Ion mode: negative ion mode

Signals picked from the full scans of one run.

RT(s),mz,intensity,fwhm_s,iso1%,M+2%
299,410.000,1.1e1,4,-,-
299,890.057,4.1e0,4,-,-
299,207.027,4.1e1,2,-,-
299,1127.045,3.7e1,4,-,-
299,143.950,3.3e1,5,-,-
299,723.131,1.8e1,4,-,-
299,437.981,1.7e1,3,-,-
299,766.025,1.6e1,4,74,-
299,117.928,1.0e1,11,-,-
299,377.036,7.1e0,3,-,-
300,737.051,3.5e1,3,-,-
300,695.122,3.1e1,6,-,-
300,633.192,2.6e1,3,-,-
300,422.985,2.5e1,2,-,-
300,180.070,2.0e1,3,-,-
300,206.101,9.1e0,4,-,-
301,537.313,1.8e1,3,-,-
301,830.952,1.4e1,3,-,-
301,203.060,1.4e1,5,-,-
301,103.920,9.1e0,8,-,-
301,779.042,6.1e0,4,-,-
302,474.133,8.9e0,6,-,-
302,372.030,5.6e0,5,-,-
302,349.184,5.1e0,6,-,-
303,102.948,1.6e1,5,-,-
303,779.262,4.1e0,5,-,-
304,518.121,8.1e0,3,-,-
304,112.986,5.3e0,4,-,-
304,162.980,1.2e1,9,-,-
304,101.024,4.1e0,4,-,-
304,162.884,3.0e0,3,-,-
305,571.238,1.4e1,4,-,-
305,125.871,6.5e0,5,-,-
305,193.042,1.6e1,6,-,-
305,178.980,1.1e1,3,-,-
305,163.030,5.1e0,4,-,-
306,102.944,1.8e1,7,-,-
306,206.972,1.5e1,8,-,-
306,338.068,8.3e0,3,-,-
306,667.102,3.0e0,4,-,-
306,118.993,9.9e0,2,-,-
307,447.083,3.1e1,3,-,-
307,183.013,1.7e1,3,-,-
307,471.216,9.2e0,4,-,-
307,190.929,5.1e0,6,-,-
308,367.177,2.3e1,4,-,-
308,341.100,1.1e1,5,-,-
308,145.928,1.0e1,9,-,-
308,539.309,6.1e0,4,-,-
308,386.073,3.0e0,5,-,-
309,205.122,9.1e0,4,-,-
310,112.981,8.1e0,6,-,-
310,100.931,7.4e0,3,-,-
310,1091.388,5.1e0,3,-,-
310,122.059,5.1e0,4,-,-
311,439.159,2.5e1,4,-,-
311,235.093,2.8e1,3,-,-
311,122.894,3.0e0,5,-,-
312,315.122,7.1e0,4,-,-
312,125.876,6.1e0,5,-,-
312,165.902,5.1e0,4,-,-
312,761.261,4.1e0,4,-,-
313,206.972,1.7e1,3,-,-
313,103.917,1.1e1,11,-,-
314,134.984,1.1e1,6,-,-
314,178.971,1.0e1,3,-,-
314,223.060,2.7e1,4,-,-
314,102.948,2.3e1,9,-,-
315,535.307,2.0e1,7,-,-
315,775.222,1.7e1,3,-,-
315,146.936,1.1e1,7,-,-
316,121.025,1.7e1,5,-,-
316,117.926,5.1e0,4,-,-
316,986.234,6.4e0,3,-,-
317,550.985,1.3e1,5,-,-
317,947.158,3.0e1,4,-,-
317,152.893,1.7e1,4,-,-
317,322.024,1.4e1,3,-,-
317,708.921,6.1e0,3,-,-
317,229.017,5.7e0,4,-,-
317,180.905,3.6e0,6,-,-
318,520.012,2.0e1,4,-,-
318,152.888,1.5e1,6,-,-
318,544.039,7.4e0,4,-,-
318,549.019,1.0e1,4,-,-
319,102.944,1.5e1,5,-,-
319,535.010,1.2e1,3,-,-
319,732.036,5.1e0,5,-,-
319,183.011,1.4e1,5,-,-
319,103.920,1.2e1,8,-,-
319,118.989,7.0e0,3,-,-
319,608.984,6.1e0,4,-,-
320,777.293,1.8e1,3,-,-
320,112.987,6.5e0,6,-,-
321,798.277,8.6e0,3,-,-
321,779.303,9.0e0,4,-,-
321,190.924,7.1e0,5,-,-
322,100.933,8.1e0,3,-,-
322,773.136,4.1e0,4,-,-
322,125.869,6.1e0,3,-,-
322,893.279,6.1e0,4,-,-
322,383.039,5.1e0,4,-,-
323,102.949,1.9e1,5,-,-
323,439.048,7.1e0,5,-,-
323,179.103,2.7e1,3,-,-
324,757.220,1.9e1,7,-,-
324,133.013,1.5e1,7,-,-
324,615.221,9.1e0,3,-,-
324,484.056,2.6e1,4,-,-
324,103.925,9.8e0,5,-,-
325,146.933,1.2e1,7,-,-
325,135.112,8.1e0,4,-,-
325,888.301,4.1e0,4,-,-
325,229.020,8.1e0,5,-,-
326,678.124,2.3e1,7,-,-
326,732.059,6.1e0,3,-,-
326,223.054,1.9e1,4,-,-
326,152.895,5.1e0,7,-,-
327,535.300,2.5e1,8,-,-
327,162.984,1.3e1,5,-,-
327,749.267,5.1e0,5,-,-
327,736.075,4.1e1,6,-,-
327,146.887,5.1e0,5,-,-
328,759.248,1.4e1,4,-,-
328,758.214,7.1e0,5,-,-
328,716.019,6.1e0,5,-,-
329,690.102,7.6e0,4,-,-
329,823.293,6.1e0,3,-,-
329,103.924,9.1e0,3,-,-
329,401.108,5.1e0,5,-,-
330,690.070,8.8e0,4,-,-
330,118.992,8.1e0,4,-,-
330,127.867,8.1e0,6,-,-
330,824.285,4.1e0,5,-,-
330,133.016,1.5e1,5,-,-
331,760.228,9.1e0,5,-,-
331,478.080,2.9e1,3,-,-
331,134.986,1.1e1,8,-,-
332,100.936,8.4e0,7,-,-
332,206.968,2.0e1,8,-,-
332,145.927,1.1e1,8,-,-
332,215.872,3.0e0,4,-,-
333,592.155,3.7e1,5,-,-
333,257.130,8.1e0,6,-,-
334,115.918,1.6e1,15,-,-
334,180.904,4.0e0,6,-,-
334,125.870,1.6e1,7,-,-
334,146.937,1.5e1,9,-,-
334,178.979,1.3e1,5,-,-
335,103.918,1.4e1,16,-,-
335,112.985,1.1e1,6,-,-
336,183.014,2.1e1,5,-,-
336,223.058,1.3e1,4,-,-
336,579.313,6.1e0,6,-,-
337,677.120,3.4e1,4,-,-
337,133.010,9.3e0,10,-,-
337,478.083,1.1e1,3,-,-
337,401.113,5.1e0,3,-,-
338,117.925,1.5e1,11,-,-
338,127.871,8.1e0,8,-,-
338,101.941,6.1e0,6,-,-
338,835.252,4.1e0,4,-,-
338,134.987,1.4e1,3,-,-
338,178.982,6.1e0,5,-,-
339,145.927,1.1e1,7,-,-
339,100.922,5.1e0,7,-,-
340,102.948,2.5e1,11,-,-
340,100.928,1.1e1,5,-,-
340,118.992,6.1e0,4,-,-
341,226.115,9.1e0,4,-,-
341,133.014,9.1e0,6,-,-
341,173.868,8.8e0,5,-,-
341,151.921,6.1e0,5,-,-
341,123.899,4.1e0,3,-,-
341,462.092,1.1e1,4,-,-
341,757.229,5.1e0,8,-,-
342,146.929,8.1e0,4,-,-
342,223.099,1.0e1,5,-,-
343,486.073,1.4e1,4,-,-
343,678.128,1.1e1,4,-,-
343,427.138,2.7e1,3,-,-
344,521.324,2.5e1,5,-,-
344,510.095,1.9e1,3,-,-
345,808.024,6.1e0,4,-,-
345,115.917,1.6e1,4,-,-
345,151.918,4.1e0,3,-,-
346,663.258,4.1e1,4,-,-
346,493.093,1.2e1,4,-,-
346,178.978,1.2e1,6,-,-
346,808.311,3.9e1,4,-,-
346,779.297,2.0e1,4,-,-
347,763.282,1.7e1,3,-,-
347,647.285,1.1e1,3,-,-
347,134.986,1.0e1,7,-,-
347,907.216,6.1e0,3,-,-
348,206.965,1.6e1,8,-,-
349,462.074,8.5e0,2,-,-
349,123.900,8.1e0,4,-,-
349,960.237,6.1e0,4,-,-
349,521.327,2.5e1,5,-,-
349,118.989,7.1e0,4,-,-
349,133.019,6.1e0,3,-,-
350,134.894,8.3e0,3,-,-
350,745.296,2.2e1,3,-,-
350,823.295,9.1e0,4,-,-
351,619.326,8.3e0,4,-,-
351,741.245,5.1e0,5,-,-
351,125.871,1.5e1,6,-,-
352,519.319,2.8e1,3,-,-
353,178.980,1.1e1,5,-,-
353,466.104,2.0e1,5,-,-
353,523.336,1.8e1,7,-,-
353,619.295,1.0e1,4,-,-
353,112.986,6.5e0,4,-,-
353,757.209,6.1e0,4,-,-
354,465.096,1.8e1,5,-,-
354,577.312,7.1e0,6,-,-
354,678.112,1.0e1,5,-,-
355,102.947,2.4e1,12,-,-
355,103.920,1.5e1,3,-,-
355,517.122,1.0e1,3,-,-
356,521.323,3.4e1,9,-,-
356,427.151,1.4e1,6,-,-
356,809.298,5.1e0,4,-,-
356,621.327,5.1e0,3,-,-
356,114.935,4.5e0,3,-,-
357,521.119,7.1e0,3,-,-
358,571.247,1.8e1,3,-,-
358,634.242,1.5e1,3,-,-
359,578.023,3.0e1,3,-,-
359,474.084,1.8e1,6,-,-
359,626.983,9.2e0,3,-,-
359,146.927,8.1e0,5,-,-
359,975.190,3.5e1,5,-,-
359,720.917,1.1e1,4,-,-
359,497.068,1.0e1,5,-,-
360,993.149,1.4e1,4,-,-
360,624.996,1.4e1,5,-,-
360,532.026,2.9e1,5,-,-
360,571.029,2.6e1,5,-,-
360,955.202,2.4e1,5,51,-
360,1009.141,2.0e1,4,-,-
361,183.009,1.5e1,9,-,-
361,134.983,1.4e1,4,-,-
361,642.995,1.4e1,3,-,-
361,969.194,2.7e1,6,-,-
361,487.113,2.3e1,7,-,-
361,336.029,1.8e1,7,-,-
361,152.896,1.7e1,7,-,-
361,544.086,1.7e1,5,-,-
361,186.861,1.0e1,5,-,-
362,977.179,2.2e1,4,-,-
362,692.936,8.1e0,4,-,-
362,722.939,8.1e0,4,-,-
362,954.222,2.4e1,2,-,-
363,564.990,1.7e1,4,-,-
363,970.206,1.1e1,2,-,-
363,478.560,1.0e1,4,-,-
363,342.097,8.1e0,4,-,-
363,559.286,7.0e0,4,-,-
363,115.919,2.2e1,19,-,-
364,115.922,2.2e1,5,-,-
364,372.105,1.1e1,3,-,-
364,593.185,8.1e0,5,-,-
364,118.991,9.7e0,4,-,-
364,488.122,6.1e0,7,-,-
365,592.163,2.4e1,10,-,-
365,619.310,1.5e1,4,-,-
365,545.014,9.4e0,3,-,-
365,162.982,1.2e1,7,-,-
365,520.318,1.0e1,4,-,-
365,617.962,3.0e0,5,-,-
366,341.098,1.6e1,4,-,-
366,100.932,1.4e1,8,-,-
366,761.293,7.3e0,5,-,-
366,677.108,1.7e1,5,-,-
367,429.178,1.9e1,3,-,-
367,218.869,5.1e0,3,-,-
368,144.925,6.1e0,3,-,-
368,118.927,4.1e0,6,-,-
368,117.927,1.6e1,4,-,-
368,563.335,1.2e1,3,-,-
368,163.906,3.0e0,5,-,-
369,519.300,3.7e1,8,-,-
369,100.927,1.0e1,5,-,-
370,173.870,1.3e1,9,-,-
370,615.218,4.1e0,4,-,-
370,103.918,1.3e1,7,-,-
371,561.321,9.4e0,5,-,-
371,102.948,2.7e1,11,-,-
371,125.924,6.1e0,7,-,-
372,146.933,1.4e1,3,-,-
372,125.873,1.8e1,6,-,-
373,133.008,5.4e0,4,-,-
373,494.087,8.1e0,2,-,-
373,101.937,7.1e0,5,-,-
375,144.917,6.6e0,5,-,-
375,352.854,5.0e0,6,-,-
375,127.871,1.0e1,3,-,-
375,123.900,8.1e0,5,-,-
376,190.920,9.1e0,4,-,-
376,162.980,1.3e1,14,-,-
376,199.858,5.7e0,5,-,-
377,133.013,8.1e0,4,-,-
377,118.991,7.9e0,5,-,-
377,165.907,6.1e0,4,-,-
377,615.257,4.1e0,4,-,-
378,115.917,1.8e1,5,-,-
378,146.937,1.6e1,3,-,-
378,640.097,1.1e1,4,-,-
378,127.867,1.1e1,5,-,-
378,134.865,5.1e0,5,-,-
380,677.126,1.0e1,3,-,-
380,174.880,8.3e0,4,-,-
381,592.168,2.0e1,3,-,-
381,117.924,1.3e1,6,-,-
381,596.094,7.1e0,4,-,-
382,179.106,1.9e1,5,-,-
382,100.932,1.3e1,8,-,-
382,438.023,1.5e1,7,-,-
382,135.902,7.9e0,11,-,-
382,218.859,6.1e0,10,-,-
383,115.920,1.9e1,10,-,-
383,146.932,1.2e1,5,-,-
383,173.867,9.1e0,6,-,-
383,112.989,4.1e0,5,-,-
384,640.098,3.3e1,7,-,-
384,134.985,1.6e1,10,-,-
384,114.933,6.0e0,5,-,-
385,117.928,1.3e1,8,-,-
385,476.108,8.8e0,4,-,-
385,642.115,1.0e1,3,-,-
385,112.983,6.1e0,6,-,-
386,178.979,1.3e1,5,-,-
386,102.945,2.0e1,6,-,-
386,118.991,8.7e0,6,-,-
387,125.926,6.1e0,3,-,-
387,206.971,2.2e1,6,-,-
387,144.888,3.6e0,3,-,-
388,100.929,1.2e1,4,-,-
388,595.110,1.0e1,3,-,-
388,112.990,4.1e0,4,-,-
388,677.114,9.1e0,6,-,-
389,178.974,9.8e0,5,-,-
389,519.318,1.9e1,3,-,-
389,262.855,8.1e0,7,-,-
389,501.294,5.1e0,5,-,-
390,125.876,1.8e1,6,-,-
390,127.871,1.8e1,10,-,-
390,134.889,7.6e0,3,-,-
390,115.918,2.1e1,16,-,-
390,118.997,5.1e0,4,-,-
391,100.935,1.4e1,3,-,-
391,174.876,1.0e1,5,-,-
391,190.919,7.1e0,6,-,-
391,691.255,6.1e0,3,-,-
391,172.869,9.1e0,6,-,-
393,145.929,1.3e1,8,-,-
393,471.184,1.9e1,3,-,-
393,144.927,5.1e0,4,-,-
394,173.876,1.3e1,8,-,-
394,162.978,1.0e1,7,-,-
395,561.324,9.2e0,5,-,-
395,112.985,4.1e0,4,-,-
398,125.871,1.8e1,7,-,-
399,117.926,1.5e1,5,-,-
399,206.967,1.8e1,5,-,-
399,471.180,1.2e1,5,-,-
399,207.829,5.1e0,5,-,-
400,605.347,1.4e1,4,-,-
400,118.994,8.1e0,4,-,-
400,647.239,4.1e0,3,-,-
401,662.223,8.4e0,4,-,-
401,160.836,6.1e0,4,-,-
402,145.927,1.5e1,3,-,-
402,262.853,1.2e1,3,-,-
402,178.978,1.1e1,7,-,-
402,617.264,8.1e0,4,-,-
402,445.140,8.1e0,8,-,-
403,179.103,8.1e0,6,-,-
403,162.981,1.6e1,5,-,-
404,125.874,1.8e1,4,-,-
404,217.863,1.0e1,6,-,-
404,102.948,2.4e1,24,-,-
404,218.857,7.1e0,4,-,-
404,141.864,5.1e0,5,-,-
405,145.932,1.5e1,3,-,-
405,506.104,1.3e1,5,-,-
405,215.864,6.1e0,8,-,-
406,677.130,1.1e1,6,-,-
406,645.259,7.1e0,3,-,-
406,101.929,5.1e0,5,-,-
408,103.920,1.5e1,3,-,-
408,206.977,1.3e1,5,-,-
409,146.936,1.5e1,5,-,-
409,104.927,7.1e0,6,-,-
409,195.810,6.5e0,4,-,-
409,112.983,6.5e0,4,-,-
409,159.857,6.1e0,4,-,-
409,197.804,5.1e0,4,-,-
